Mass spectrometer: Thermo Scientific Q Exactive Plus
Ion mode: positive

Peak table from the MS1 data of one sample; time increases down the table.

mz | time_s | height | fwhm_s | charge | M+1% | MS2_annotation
146.1650 | 38 | 7.7e6 | 5 | 1 | 6 | spermidine, C7H19N3 [M+H]+
99.5310 | 38 | 2.0e7 | 3 | - | - |
110.0085 | 39 | 2.6e8 | 3 | - | - |
129.0196 | 39 | 2.2e7 | 3 | 1 | 13 |
86.9926 | 39 | 1.2e7 | 2 | - | - |
82.5372 | 40 | 1.7e8 | 3 | 1 | 1 |
84.9597 | 40 | 1.1e8 | 2 | 1 | 3 |
90.5257 | 40 | 1.1e8 | 3 | - | - |
91.5422 | 40 | 6.9e7 | 3 | 1 | 2 |
423.9540 | 40 | 3.9e6 | 5 | - | - |
83.5359 | 40 | 5.8e7 | 3 | - | - |
81.5207 | 40 | 3.8e7 | 3 | - | - |
169.0456 | 40 | 2.3e7 | 6 | 1 | 5 |
146.0296 | 40 | 2.1e7 | 6 | 1 | 3 |
92.5410 | 40 | 1.1e7 | 5 | - | - |
92.0426 | 40 | 7.9e6 | 5 | - | - |
141.0507 | 40 | 4.9e6 | 6 | 1 | 17 |
84.0376 | 40 | 4.6e6 | 5 | - | - |
260.0099 | 40 | 4.5e6 | 6 | 1 | 28 |
92.0439 | 40 | 4.4e6 | 4 | - | - |
110.0085 | 41 | 3.5e8 | 3 | 1 | 7 |
151.0351 | 41 | 2.8e8 | 5 | 1 | 4 |
128.0190 | 41 | 2.5e8 | 5 | 1 | 3 |
84.9597 | 41 | 2.4e8 | 3 | 1 | 1 |
125.9860 | 41 | 2.3e8 | 4 | 1 | 3 |
82.0139 | 41 | 2.1e8 | 4 | 1 | 2 |
82.5372 | 41 | 1.9e8 | 5 | 1 | 0 |
94.0449 | 41 | 1.3e8 | 5 | 1 | 1 |
241.9993 | 41 | 1.0e8 | 4 | 1 | 24 |
99.5310 | 41 | 8.6e7 | 3 | - | - |
100.0242 | 41 | 6.8e7 | 5 | 1 | 2 |
167.0126 | 41 | 6.1e7 | 4 | 1 | 5 |
239.9663 | 41 | 6.1e7 | 4 | 1 | 13 |
265.0153 | 41 | 5.9e7 | 5 | 1 | 25 |
143.9966 | 41 | 5.5e7 | 4 | 1 | 3 |
223.9887 | 41 | 4.8e7 | 5 | 1 | 24 |
123.0401 | 41 | 4.6e7 | 5 | 1 | 5 |
111.0093 | 41 | 4.4e7 | 4 | 1 | 6 |
216.9504 | 41 | 3.8e7 | 4 | 1 | 12 |
257.9768 | 41 | 3.5e7 | 4 | 1 | 14 |
83.0376 | 41 | 3.4e7 | 6 | - | - |
152.0359 | 41 | 3.2e7 | 5 | 1 | 9 |
83.0147 | 41 | 3.0e7 | 5 | 1 | 4 |
129.0198 | 41 | 2.9e7 | 5 | 1 | 9 |
198.9396 | 41 | 2.8e7 | 3 | 1 | 11 |
95.0437 | 41 | 2.5e7 | 4 | - | - |
214.9172 | 41 | 2.0e7 | 3 | - | - |
91.0274 | 41 | 2.0e7 | 3 | - | - |
86.9927 | 41 | 1.7e7 | 3 | - | - |
83.0388 | 41 | 1.7e7 | 5 | - | - |
218.9834 | 41 | 1.6e7 | 5 | 1 | 26 |
102.9701 | 41 | 1.5e7 | 3 | - | - |
94.5453 | 41 | 1.5e7 | 6 | - | - |
200.9726 | 41 | 1.4e7 | 4 | 1 | 25 |
103.1228 | 41 | 1.3e7 | 5 | - | - |
136.0079 | 41 | 1.3e7 | 4 | - | - |
97.9912 | 41 | 1.0e7 | 4 | - | - |
94.5466 | 41 | 1.0e7 | 5 | - | - |
103.0502 | 41 | 9.5e6 | 5 | - | - |
234.9609 | 41 | 9.3e6 | 4 | 1 | 11 |
101.0250 | 41 | 8.9e6 | 5 | - | - |
280.9928 | 41 | 8.3e6 | 4 | 1 | 16 |
255.9438 | 41 | 8.1e6 | 3 | - | - |
232.9279 | 41 | 7.3e6 | 3 | - | - |
111.0389 | 41 | 7.2e6 | 3 | - | - |
185.0231 | 41 | 7.0e6 | 4 | - | - |
88.9525 | 41 | 6.7e6 | 3 | - | - |
124.0410 | 41 | 6.3e6 | 5 | 1 | 8 |
182.9619 | 41 | 6.2e6 | 4 | - | - |
92.5221 | 41 | 5.9e6 | 4 | - | - |
105.0031 | 41 | 5.3e6 | 5 | 1 | 15 |
147.5158 | 41 | 4.7e6 | 3 | - | - |
118.0347 | 41 | 4.4e6 | 6 | 1 | 13 |
283.0258 | 41 | 4.3e6 | 6 | - | - |
162.0072 | 41 | 4.2e6 | 4 | - | - |
328.8974 | 41 | 4.0e6 | 3 | - | - |
91.5422 | 42 | 7.6e7 | 3 | 1 | 2 |
147.1124 | 42 | 6.2e7 | 3 | - | - |
86.0964 | 42 | 3.5e7 | 4 | 1 | 5 |
112.0867 | 42 | 1.2e7 | 3 | 1 | 4 |
139.5270 | 42 | 9.4e6 | 6 | - | - |
205.1908 | 42 | 5.6e6 | 3 | - | - |
95.0602 | 42 | 5.5e6 | 3 | - | - |
130.0861 | 42 | 1.6e8 | 2 | 1 | 6 |
148.1160 | 42 | 2.0e7 | 2 | 1 | 5 |
133.0970 | 42 | 1.5e7 | 2 | - | - |
116.0705 | 42 | 1.1e7 | 2 | - | - |
188.1755 | 42 | 7.8e6 | 3 | - | - |
129.1021 | 42 | 7.0e6 | 2 | - | - |
309.1653 | 42 | 5.2e6 | 2 | - | - |
156.0767 | 43 | 8.3e7 | 3 | 1 | 6 | histidine, C6H9N3O2 [M+H]+
175.1188 | 43 | 2.3e7 | 4 | 1 | 7 |
110.0712 | 43 | 1.3e7 | 2 | 1 | 5 |
215.0877 | 43 | 4.6e6 | 3 | - | - |
231.0652 | 43 | 4.3e6 | 3 | - | - |
189.1596 | 44 | 9.2e6 | 3 | - | - | Nepsilon,nepsilon,nepsilon-trimethyllysine, C9H20N2O2 [M+H]+
169.0973 | 44 | 3.9e6 | 3 | - | - |
265.1115 | 45 | 2.9e7 | 2 | 1 | 12 | C12H17N4OS+
246.1810 | 45 | 1.4e7 | 3 | 1 | 11 |
133.0594 | 45 | 8.1e6 | 3 | - | - |
122.0710 | 45 | 4.2e6 | 2 | - | - |
277.1391 | 45 | 4.1e6 | 4 | - | - |
134.0446 | 46 | 8.7e7 | 4 | 1 | 4 | C4H8NO4+
147.0763 | 46 | 8.0e7 | 4 | 1 | 5 | Glutamine, C5H10N2O3 [M+H]+
106.0497 | 46 | 5.1e7 | 3 | - | - |
214.0586 | 46 | 5.0e7 | 3 | - | - |
84.0444 | 46 | 3.3e7 | 2 | 1 | 11 | C4H6NO+
105.1102 | 46 | 2.2e7 | 3 | - | - |
134.1173 | 46 | 1.3e7 | 3 | 1 | 7 |
88.0393 | 46 | 1.1e7 | 4 | - | - |
116.0340 | 46 | 7.0e6 | 3 | - | - |
225.1232 | 46 | 4.3e6 | 3 | - | - |
244.1653 | 46 | 3.9e6 | 4 | 1 | 11 |
148.0602 | 47 | 5.5e8 | 3 | 1 | 5 |
176.1027 | 47 | 2.9e8 | 3 | 1 | 6 | Citrulline, C6H13N3O3 [M+H]+
90.0548 | 47 | 2.0e8 | 3 | 1 | 3 |
159.0763 | 47 | 1.6e8 | 3 | 1 | 6 |
130.0497 | 47 | 1.5e8 | 3 | 1 | 5 |
120.0654 | 47 | 1.3e8 | 3 | 1 | 4 |
102.0549 | 47 | 3.6e7 | 3 | 1 | 4 |
126.0218 | 47 | 2.4e7 | 3 | - | - |
255.1337 | 47 | 7.7e6 | 3 | - | - |
253.1292 | 47 | 6.9e6 | 3 | - | - |
203.1501 | 47 | 6.3e6 | 3 | - | - |
198.0846 | 47 | 5.0e6 | 3 | - | - |
351.1983 | 47 | 4.8e6 | 2 | - | - |
272.1714 | 47 | 4.7e6 | 3 | - | - |
115.0864 | 47 | 4.6e6 | 3 | - | - |
86.0601 | 47 | 4.0e6 | 5 | - | - |
219.0264 | 47 | 1.6e7 | 3 | 1 | 7 |
146.0811 | 47 | 1.2e7 | 3 | 1 | 7 |
276.1187 | 47 | 9.9e6 | 4 | 1 | 10 |
203.0523 | 47 | 8.1e6 | 3 | - | - |
162.1123 | 47 | 7.2e6 | 3 | - | - |
166.0532 | 47 | 7.0e6 | 3 | - | - |
131.5421 | 47 | 5.0e6 | 3 | - | - |
192.0551 | 47 | 4.3e6 | 2 | - | - |
160.0967 | 48 | 7.2e7 | 4 | 1 | 7 |
175.0712 | 48 | 1.2e7 | 3 | - | - |
381.0788 | 48 | 8.1e6 | 3 | - | - |
249.1079 | 48 | 5.6e6 | 3 | - | - |
490.1759 | 48 | 5.2e6 | 3 | 1 | 18 |
129.0657 | 48 | 5.0e6 | 3 | - | - |
198.0969 | 48 | 4.3e6 | 4 | - | - |
127.0500 | 48 | 3.9e6 | 3 | - | - |
116.0704 | 49 | 5.3e8 | 3 | 1 | 6 |
104.0705 | 49 | 7.2e7 | 3 | 1 | 5 |
148.1330 | 49 | 3.5e7 | 3 | - | - |
171.0762 | 49 | 3.0e7 | 3 | - | - |
133.1051 | 49 | 2.8e7 | 2 | - | - |
114.0912 | 49 | 2.2e7 | 3 | 1 | 6 |
161.0919 | 49 | 1.1e7 | 3 | - | - |
87.0440 | 49 | 4.6e6 | 5 | - | - |
138.0548 | 50 | 5.7e7 | 4 | 1 | 7 | C7H8NO2+
189.1231 | 50 | 1.8e7 | 4 | 1 | 7 |
218.1022 | 50 | 1.4e7 | 4 | 1 | 8 | C9H16NO5+
186.0759 | 50 | 1.2e7 | 4 | 1 | 9 | C8H12NO4+
222.0970 | 50 | 7.8e6 | 3 | - | - | C8H16NO6+
190.1435 | 50 | 5.6e6 | 2 | - | - |
256.0811 | 50 | 5.2e6 | 2 | - | - |
277.1027 | 50 | 4.8e6 | 3 | - | - |
146.1173 | 50 | 7.3e8 | 4 | 1 | 7 | C7H16NO2+
130.0861 | 50 | 2.2e8 | 4 | 1 | 6 |
141.0656 | 50 | 1.1e8 | 2 | 1 | 6 |
139.0500 | 50 | 7.9e7 | 2 | - | - |
84.0809 | 50 | 3.2e7 | 3 | 1 | 5 |
173.0920 | 50 | 2.4e7 | 2 | - | - |
128.0705 | 50 | 2.1e7 | 3 | - | - |
204.0865 | 50 | 1.9e7 | 4 | 1 | 8 | C8H14NO5+
203.1023 | 50 | 1.4e7 | 2 | - | - |
144.1018 | 50 | 1.4e7 | 3 | - | - |
246.1082 | 50 | 1.3e7 | 3 | 1 | 10 |
289.1389 | 50 | 1.3e7 | 3 | - | - |
245.1130 | 50 | 1.3e7 | 4 | 1 | 11 |
155.0813 | 50 | 8.4e6 | 2 | - | - |
216.0865 | 50 | 7.5e6 | 3 | - | - |
283.1648 | 50 | 6.5e6 | 3 | - | - |
244.1290 | 50 | 5.5e6 | 3 | - | - |
101.0596 | 50 | 5.2e6 | 3 | - | - |
132.1128 | 50 | 4.1e6 | 2 | - | - |
216.0977 | 50 | 4.1e6 | 3 | - | - |
118.0861 | 51 | 4.8e8 | 3 | 1 | 5 |
174.0759 | 51 | 2.3e8 | 3 | - | - | C7H12NO4+
160.0757 | 51 | 7.8e7 | 3 | 1 | 9 |
86.0965 | 51 | 3.6e7 | 2 | - | - | C5H12N+
133.0316 | 51 | 3.4e7 | 3 | - | - |
187.1075 | 51 | 2.7e7 | 3 | - | - |
177.1021 | 51 | 2.4e7 | 3 | 1 | 13 |
113.0344 | 51 | 2.0e7 | 4 | 1 | 5 |
217.1182 | 51 | 1.8e7 | 3 | - | - |
231.0974 | 51 | 1.8e7 | 3 | 1 | 10 |
247.1286 | 51 | 1.5e7 | 3 | - | - |
186.0871 | 51 | 1.5e7 | 3 | - | - | C7H12N3O3+
124.0392 | 51 | 1.1e7 | 8 | - | - |
123.0439 | 51 | 9.7e6 | 3 | - | - |
294.1179 | 51 | 9.5e6 | 2 | - | - |
215.1390 | 51 | 7.9e6 | 2 | 1 | 11 | Valylproline, C10H18N2O3 [M+H]+
175.1076 | 51 | 6.8e6 | 4 | - | - |
276.1076 | 51 | 6.0e6 | 2 | - | - |
203.1389 | 51 | 5.9e6 | 3 | - | - |
169.0971 | 51 | 5.4e6 | 4 | - | - |
273.1441 | 51 | 5.3e6 | 3 | - | - |
219.1338 | 51 | 5.0e6 | 3 | - | - |
188.0915 | 51 | 4.9e6 | 3 | - | - |
152.0540 | 51 | 4.4e6 | 3 | - | - |
271.1286 | 51 | 4.3e6 | 6 | - | - |
121.0646 | 51 | 3.9e6 | 4 | - | - |
86.0965 | 54 | 1.4e8 | 3 | 1 | 6 | C5H12N+
132.1017 | 55 | 5.0e8 | 5 | 1 | 0 |
86.0965 | 55 | 1.3e8 | 4 | 1 | 6 | C5H12N+
133.1051 | 55 | 3.3e7 | 5 | 1 | 2 |
212.0552 | 55 | 6.0e6 | 3 | - | - | C9H10NO5+
259.0297 | 55 | 1.1e7 | 4 | 1 | 14 |
127.0501 | 55 | 6.8e6 | 5 | 1 | 6 |
182.0297 | 55 | 4.5e6 | 6 | - | - |
275.0071 | 55 | 4.4e6 | 4 | - | - |
101.0233 | 56 | 4.6e6 | 7 | - | - |
120.0807 | 59 | 7.8e6 | 8 | 1 | 8 |
166.0862 | 60 | 1.6e7 | 8 | 1 | 9 | C9H12NO2+
118.0861 | 76 | 2.0e8 | 3 | 1 | 6 |
137.0457 | 76 | 1.5e8 | 2 | 1 | 5 |
146.1174 | 76 | 1.2e8 | 2 | 1 | 7 | C7H16NO2+
153.0406 | 76 | 1.2e8 | 2 | 1 | 5 |
124.0392 | 76 | 8.1e7 | 2 | 1 | 6 |
133.0317 | 76 | 6.6e7 | 3 | 1 | 5 | C5H9O2S+
130.0862 | 76 | 5.9e7 | 3 | 1 | 6 |
174.0760 | 76 | 4.5e7 | 3 | 1 | 7 |
160.1332 | 76 | 3.7e7 | 3 | 1 | 7 |
113.0345 | 76 | 3.2e7 | 3 | 1 | 4 |
189.0756 | 76 | 2.4e7 | 2 | 1 | 8 | C8H13O5+
145.1335 | 76 | 2.0e7 | 3 | 1 | 7 |
187.1076 | 76 | 2.0e7 | 2 | 1 | 8 |
141.0657 | 76 | 2.0e7 | 3 | 1 | 7 |
204.0866 | 76 | 1.8e7 | 3 | 1 | 8 |
130.0499 | 76 | 1.7e7 | 2 | 1 | 5 |
217.1183 | 76 | 1.5e7 | 2 | 1 | 11 | H-thr-pro-oh, C9H16N2O4 [M+H]+
104.0528 | 76 | 1.5e7 | 2 | - | - |
151.0616 | 76 | 1.3e7 | 2 | 1 | 8 |
166.0723 | 76 | 1.2e7 | 2 | 1 | 6 |
152.0540 | 76 | 1.1e7 | 2 | - | - |
231.0975 | 76 | 1.1e7 | 3 | 1 | 9 |
245.1131 | 76 | 6.2e6 | 3 | 1 | 11 |
116.0705 | 76 | 5.9e6 | 3 | 1 | 5 |
169.0971 | 76 | 5.8e6 | 3 | - | - | C8H13N2O2+
186.0872 | 76 | 5.7e6 | 3 | - | - | C7H12N3O3+
123.0552 | 76 | 5.7e6 | 3 | - | - |
86.0965 | 76 | 5.2e6 | 3 | 1 | 6 |
224.1280 | 76 | 5.0e6 | 2 | 1 | 12 | C12H18NO3+
286.0966 | 76 | 4.8e6 | 2 | - | - |
227.1025 | 76 | 4.7e6 | 3 | - | - |
128.0705 | 76 | 4.4e6 | 3 | - | - |
173.0920 | 76 | 4.1e6 | 3 | - | - |
178.1073 | 76 | 4.1e6 | 3 | 1 | 8 |
102.0549 | 76 | 4.0e6 | 3 | - | - |
203.1390 | 76 | 3.9e6 | 2 | - | - |
182.0810 | 82 | 1.5e8 | 5 | 1 | 10 |
165.0545 | 82 | 2.7e7 | 4 | 1 | 10 |
136.0756 | 82 | 2.4e7 | 4 | 1 | 8 | C8H10NO+
123.0439 | 82 | 8.9e6 | 4 | 1 | 6 |
119.0490 | 82 | 4.9e6 | 4 | 1 | 8 |
147.0439 | 82 | 4.4e6 | 4 | 1 | 9 |
159.1491 | 82 | 1.3e7 | 3 | 1 | 10 |
166.0862 | 82 | 9.6e6 | 24 | - | - | C9H12NO2+
101.0232 | 82 | 5.5e6 | 5 | - | - |
86.0965 | 85 | 4.0e7 | 3 | - | - | C5H12N+
101.0232 | 85 | 1.8e7 | 2 | - | - |
120.0807 | 85 | 4.7e6 | 24 | 1 | 8 |
86.0965 | 86 | 9.9e7 | 3 | - | - | C5H12N+
294.1180 | 88 | 1.4e7 | 5 | 1 | 11 |
276.1076 | 88 | 8.3e6 | 5 | 1 | 11 |
86.0965 | 89 | 1.4e8 | 5 | 1 | 0 |
87.0998 | 89 | 8.5e6 | 5 | 1 | 2 |
86.0965 | 90 | 1.2e8 | 5 | 1 | 0 |
175.1077 | 90 | 4.9e6 | 5 | 1 | 7 | C7H15N2O3+
118.0862 | 90 | 4.2e6 | 154 | - | - |
86.0602 | 93 | 5.7e6 | 8 | 1 | 4 |
247.1287 | 94 | 4.4e6 | 5 | 1 | 11 |
132.1017 | 96 | 4.2e8 | 7 | 1 | 0 |
86.0965 | 96 | 9.4e7 | 5 | - | - |
133.1050 | 96 | 2.8e7 | 7 | 1 | 3 |
127.0501 | 99 | 1.2e7 | 8 | 1 | 5 |
137.0457 | 102 | 8.6e6 | 6 | 1 | 5 |
182.0673 | 103 | 3.9e6 | 7 | 1 | 5 |
88.0757 | 105 | 7.4e6 | 5 | - | - | C4H10NO+
151.0965 | 109 | 4.8e6 | 5 | 1 | 6 |
88.0757 | 112 | 2.4e7 | 4 | - | - |
153.0407 | 114 | 6.1e6 | 8 | 1 | 5 |
227.1026 | 115 | 8.5e6 | 7 | 1 | 11 | C10H15N2O4+
88.0757 | 115 | 3.5e7 | 4 | - | - |
88.0757 | 118 | 4.2e7 | 2 | - | - |
88.0757 | 121 | 6.3e7 | 8 | - | - |
88.0757 | 124 | 6.9e7 | 6 | 1 | 5 |
160.0756 | 127 | 3.3e7 | 6 | 1 | 11 |
177.1021 | 127 | 1.2e7 | 8 | 1 | 11 |
88.0757 | 130 | 1.7e7 | 4 | - | - |
114.0913 | 130 | 4.6e6 | 26 | - | - |
120.0808 | 140 | 4.4e6 | 4 | - | - |
100.0756 | 143 | 5.1e6 | 9 | - | - |
120.0807 | 145 | 1.5e7 | 4 | - | - |
120.0807 | 149 | 2.7e7 | 5 | - | - |
100.0756 | 150 | 6.7e6 | 7 | - | - |
100.0756 | 156 | 1.1e7 | 9 | 1 | 5 |
120.0807 | 158 | 6.0e7 | 8 | - | - |
114.0913 | 161 | 6.9e6 | 35 | - | - |
166.0861 | 161 | 1.8e8 | 9 | 1 | 10 | C9H12NO2+
120.0806 | 161 | 8.9e7 | 6 | 1 | 0 |
121.0840 | 161 | 7.5e6 | 9 | 1 | 4 |
103.0541 | 161 | 6.0e6 | 10 | 1 | 9 |
114.0913 | 177 | 7.1e6 | 9 | - | - |
114.0914 | 185 | 7.7e6 | 9 | - | - |
114.0914 | 191 | 8.4e6 | 4 | - | - |
114.0913 | 200 | 9.0e6 | 10 | - | - |
240.1806 | 202 | 8.7e6 | 14 | 1 | 10 |
195.1227 | 203 | 1.2e7 | 12 | 1 | 9 |
220.1182 | 204 | 4.3e6 | 10 | 1 | 9 | pantothenic acid, C9H17NO5 [M+H]+
114.0914 | 207 | 9.4e6 | 7 | - | - |
114.0914 | 211 | 1.0e7 | 4 | - | - |
114.0913 | 213 | 1.1e7 | 2 | - | - |
114.0914 | 216 | 1.2e7 | 3 | - | - |
114.0914 | 223 | 1.4e7 | 6 | - | - |
208.0605 | 234 | 7.1e6 | 6 | 1 | 10 | C10H10NO4+
167.0452 | 238 | 1.4e7 | 4 | 1 | 8 |
114.0913 | 241 | 2.0e7 | 18 | - | - |
114.0914 | 245 | 2.2e7 | 3 | - | - |
271.1289 | 248 | 9.8e6 | 4 | 1 | 12 | C12H19N2O5+
114.0914 | 249 | 2.3e7 | 3 | - | - |
114.0914 | 252 | 2.4e7 | 3 | - | - |
114.0914 | 256 | 2.5e7 | 4 | 1 | 0 |
114.0914 | 260 | 2.6e7 | 8 | - | - |
298.1862 | 260 | 5.3e6 | 7 | 1 | 11 |
114.0913 | 267 | 2.4e7 | 4 | - | - |
239.1489 | 268 | 4.9e7 | 4 | 1 | 11 |
284.2068 | 268 | 2.6e7 | 4 | 1 | 13 |
256.1754 | 268 | 1.8e7 | 4 | 1 | 10 | C10H22O6 [M+NH4]+
205.0972 | 272 | 5.3e7 | 5 | 1 | 12 |
188.0706 | 272 | 3.3e7 | 5 | 1 | 12 |
298.1861 | 273 | 9.2e6 | 4 | 1 | 12 |
114.0914 | 273 | 3.0e7 | 8 | 1 | 7 |
253.1282 | 273 | 5.5e6 | 3 | 1 | 10 |
270.1548 | 273 | 4.6e6 | 3 | 1 | 10 |
229.1549 | 274 | 1.9e7 | 11 | 1 | 12 |
114.0914 | 300 | 4.4e7 | 20 | - | - |
329.1344 | 301 | 1.4e7 | 25 | 1 | 15 | C14H21N2O7+
300.2017 | 303 | 5.5e7 | 5 | 1 | 13 |
283.1751 | 303 | 2.9e7 | 4 | 1 | 13 |
328.2330 | 303 | 1.7e7 | 6 | 1 | 15 |
247.1443 | 308 | 7.0e7 | 6 | 1 | 15 | Hypaphorine, C14H18N2O2 [M+H]+
314.1811 | 308 | 1.1e7 | 3 | 1 | 13 |
188.0707 | 308 | 6.9e6 | 5 | 1 | 11 |
342.2125 | 308 | 5.9e6 | 3 | 1 | 14 |
493.2809 | 308 | 4.1e6 | 4 | 1 | 30 |
114.0914 | 311 | 5.1e7 | 7 | - | - |
114.0914 | 314 | 5.3e7 | 22 | 1 | 7 |
253.1647 | 315 | 4.7e6 | 6 | 1 | 11 |
130.1591 | 322 | 1.2e7 | 5 | 1 | 8 |
329.1344 | 326 | 1.7e8 | 3 | 1 | 16 |
181.0973 | 327 | 4.8e6 | 4 | 1 | 9 |
344.2282 | 329 | 7.1e7 | 5 | 1 | 16 |
327.2017 | 329 | 1.8e7 | 4 | 1 | 15 | C14H31O8+
372.2594 | 329 | 1.3e7 | 6 | 1 | 17 |
219.1132 | 331 | 6.1e6 | 4 | 1 | 12 |
358.2074 | 335 | 1.1e7 | 3 | 1 | 15 |
270.1499 | 335 | 6.3e6 | 4 | 1 | 14 |
284.1708 | 341 | 5.0e6 | 5 | 1 | 11 |
231.1132 | 342 | 1.1e7 | 5 | 1 | 15 | Tetrahydroharman-3-carboxylic acid, C13H14N2O2 [M+H]+
314.2177 | 343 | 4.1e6 | 5 | 1 | 13 |
402.2337 | 350 | 9.2e6 | 7 | - | - |
388.2543 | 352 | 7.4e7 | 4 | 1 | 17 | C16H34O9 [M+NH4]+
371.2279 | 352 | 1.5e7 | 4 | 1 | 18 | C16H35O9+
416.2855 | 352 | 8.9e6 | 4 | 1 | 20 |
358.2439 | 366 | 3.9e6 | 5 | 1 | 15 |
446.2599 | 371 | 8.5e6 | 7 | 1 | 20 |
432.2806 | 372 | 7.2e7 | 3 | 1 | 20 |
415.2540 | 372 | 1.2e7 | 3 | 1 | 20 |
460.3118 | 372 | 6.7e6 | 3 | 1 | 22 |
328.1969 | 372 | 6.5e6 | 3 | 1 | 13 | C13H30NO8+
358.1250 | 374 | 1.1e7 | 3 | 1 | 15 |
328.1270 | 374 | 8.4e6 | 3 | 1 | 14 |
114.0915 | 376 | 1.8e7 | 3 | - | - |
114.0915 | 380 | 1.7e7 | 10 | - | - |
476.3070 | 389 | 5.2e7 | 4 | 1 | 22 |
459.2805 | 389 | 1.0e7 | 3 | 1 | 21 |
372.2234 | 389 | 6.0e6 | 4 | 1 | 16 |
504.3382 | 389 | 4.1e6 | 5 | 1 | 26 |
287.1144 | 394 | 6.1e6 | 4 | 1 | 14 |
490.2865 | 397 | 7.6e6 | 3 | 1 | 22 |
114.0915 | 398 | 1.6e7 | 16 | - | - |
269.1753 | 401 | 5.0e6 | 4 | 1 | 16 |
520.3332 | 405 | 5.0e7 | 3 | 1 | 25 |
503.3067 | 405 | 9.9e6 | 3 | 1 | 24 |
534.3124 | 405 | 7.0e6 | 7 | 1 | 24 |
416.2497 | 411 | 5.4e6 | 4 | 1 | 18 |
564.3598 | 420 | 4.6e7 | 4 | 1 | 28 |
547.3330 | 420 | 7.5e6 | 4 | 1 | 25 |
592.3910 | 420 | 3.9e6 | 4 | 1 | 28 |
578.3390 | 421 | 5.8e6 | 10 | 1 | 27 |
460.2757 | 431 | 5.4e6 | 4 | 1 | 21 |
608.3859 | 433 | 3.6e7 | 4 | 1 | 29 | C26H58NO14+
296.1836 | 433 | 7.0e6 | 4 | 2 | 28 |
304.6969 | 433 | 5.0e6 | 4 | 2 | 29 |
